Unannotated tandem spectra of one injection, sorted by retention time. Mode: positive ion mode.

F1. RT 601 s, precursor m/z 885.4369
494.5661 (999), 495.2971 (425), 495.5696 (332), 413.2714 (284), 411.4707 (140), 414.2718 (140), 496.2979 (129), 296.2534 (99), 491.2693 (88), 263.1449 (85), 226.9616 (82), 360.3484 (80), 883.7816 (80), 148.0876 (78), 310.3208 (78), 346.7885 (78), 501.1782 (77), 718.5440 (75), 246.1204 (73), 394.0099 (73), 476.8797 (73), 577.3616 (71), 139.0423 (70), 158.9596 (70), 200.9740 (70), 410.4799 (70), 451.3652 (68), 185.9798 (66)

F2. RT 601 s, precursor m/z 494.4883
492.5505 (999), 491.2495 (880), 250.1769 (669), 492.2580 (654), 242.2828 (602), 360.3230 (458), 270.3137 (443), 153.0557 (437), 409.3292 (427), 226.9512 (360), 251.1824 (360), 491.3947 (329)

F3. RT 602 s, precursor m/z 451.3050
413.2639 (999), 301.1456 (761), 381.3002 (724), 421.1974 (596), 425.1765 (486), 158.9697 (449), 305.2830 (422), 326.3376 (403), 137.0666 (385), 196.0897 (385), 417.1111 (376), 449.3376 (376), 349.2537 (367), 381.3352 (367), 371.1605 (358), 199.0631 (348), 414.2601 (339), 250.1776 (330), 375.3241 (321), 385.2428 (321), 404.4671 (321), 448.3559 (275)

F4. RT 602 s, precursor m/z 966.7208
494.5651 (999), 226.9545 (173), 495.5684 (169), 495.3064 (167), 362.9267 (129), 210.9432 (115), 340.7965 (105), 920.8110 (99), 496.6624 (97), 300.8418 (95), 727.3459 (95), 323.0942 (93), 429.2361 (93), 432.8305 (93), 492.5427 (91), 294.9412 (89), 796.5571 (89), 496.3096 (87), 496.6047 (85), 334.8858 (83), 242.9309 (79), 341.0574 (79), 356.9154 (79), 514.8853 (79), 690.7964 (79), 414.2669 (77), 543.3314 (77), 281.1923 (75)

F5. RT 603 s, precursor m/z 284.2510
266.2834 (999), 280.6884 (530), 244.8855 (389), 147.9713 (382), 109.1226 (376), 151.9384 (376), 194.1049 (362), 204.1118 (356), 48.9684 (335), 252.2661 (335), 169.0839 (322), 204.8688 (322), 156.1445 (315), 245.8833 (308), 176.1374 (302), 231.1754 (302), 172.1511 (295), 152.1887 (282), 176.0370 (282), 109.0976 (275), 236.2467 (275), 261.1021 (275), 225.2503 (268), 237.8798 (268), 282.1606 (268), 111.1147 (262), 126.0467 (255), 153.1279 (255)

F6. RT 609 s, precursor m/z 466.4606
181.0845 (999), 183.0995 (786), 332.8215 (445), 253.1394 (406), 209.1181 (393), 353.1899 (387), 193.1261 (380), 409.1721 (374), 355.1964 (348), 170.0562 (342), 307.1467 (342), 127.0410 (335), 182.0982 (335), 335.1925 (335), 464.2975 (335), 266.1790 (322), 362.9313 (322), 108.0549 (309), 224.1294 (303), 329.2621 (303), 352.8263 (303), 95.0466 (290), 164.1178 (283), 301.1912 (283), 383.7842 (283), 205.1201 (277), 123.0418 (271), 237.1721 (271)

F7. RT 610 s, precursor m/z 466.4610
181.0840 (999), 183.1044 (785), 253.1417 (772), 164.1193 (597), 123.0427 (571), 351.1681 (538), 460.1660 (461), 464.4490 (461), 71.9904 (409), 182.0872 (363), 242.9032 (350), 262.8515 (344), 463.7681 (344), 97.1024 (337), 184.1203 (337), 353.1896 (337), 121.0679 (331), 127.1127 (331), 168.0791 (318), 194.1228 (318), 167.0590 (311), 209.1139 (305), 109.0309 (298), 309.1689 (298), 313.1601 (298), 331.9283 (298), 406.4429 (292), 423.2955 (292)

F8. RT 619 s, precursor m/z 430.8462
226.9519 (999), 158.9648 (259), 428.2877 (112), 227.9518 (92), 320.8656 (89), 147.1228 (70), 428.2096 (67), 136.1198 (65), 141.0628 (60), 255.3047 (60), 164.1087 (59), 311.2968 (59), 208.7837 (58), 184.8849 (57), 201.1657 (57), 392.8057 (57), 355.2927 (54), 191.1827 (53), 364.9410 (53), 213.1888 (52), 389.3387 (52), 121.1005 (51), 217.1588 (51), 299.1353 (51), 416.2453 (51), 169.0942 (49), 236.1916 (49), 207.1337 (48)

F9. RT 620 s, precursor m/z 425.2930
199.1471 (999), 221.1593 (906), 420.7519 (906), 244.8823 (832), 378.8168 (814), 234.9546 (759), 385.2415 (759), 422.2758 (759), 211.1511 (740), 357.1483 (740), 338.3063 (722), 422.2431 (703), 223.9886 (685), 288.3514 (666), 390.0654 (666), 208.2550 (647), 243.1136 (647), 385.1876 (647), 423.4093 (647)

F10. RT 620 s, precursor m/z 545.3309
226.9517 (999), 158.9670 (758), 184.8848 (650), 155.0671 (638), 331.2623 (626), 543.5349 (614), 416.2047 (590), 510.8359 (590), 410.7058 (554), 423.2005 (530), 259.0705 (518), 271.0867 (518), 293.1255 (506), 428.2014 (494), 528.5110 (494), 252.8731 (481), 303.1896 (470), 207.0993 (458), 347.1700 (458), 357.1744 (458), 397.0212 (458), 419.2750 (458), 151.1156 (445), 242.9182 (445), 408.3539 (445), 542.4002 (445), 543.4102 (445), 252.0876 (433)

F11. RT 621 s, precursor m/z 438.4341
371.1609 (999), 182.0792 (666), 128.1060 (637), 325.1969 (637), 237.1651 (594), 200.9484 (579), 408.8165 (550), 245.0754 (535), 134.9984 (521), 301.1801 (507), 348.7774 (507), 436.4940 (449)

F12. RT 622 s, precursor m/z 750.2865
709.3791 (999), 711.3790 (421), 710.3799 (342), 712.3781 (222), 713.3826 (85), 693.3448 (72), 746.8440 (46), 494.5655 (44), 226.9516 (32), 523.2126 (30), 694.3398 (29), 263.1380 (28), 747.8555 (27), 483.2928 (25), 714.3829 (25), 695.3517 (24), 237.1037 (24), 661.7291 (24), 319.1660 (24), 415.3280 (24), 716.9435 (23), 416.8746 (22), 648.8159 (22), 462.3380 (21), 597.0830 (21), 139.0749 (20), 655.3492 (20), 613.3458 (20)

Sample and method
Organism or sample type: Cyanobacteria
MS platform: maXis
Study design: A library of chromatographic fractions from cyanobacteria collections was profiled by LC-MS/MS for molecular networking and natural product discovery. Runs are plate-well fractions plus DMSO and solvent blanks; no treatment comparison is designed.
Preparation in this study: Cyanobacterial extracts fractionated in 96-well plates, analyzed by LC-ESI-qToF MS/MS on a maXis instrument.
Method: LC-ESI-qToF MS/MS, maXis
Title: Cyanobacteria
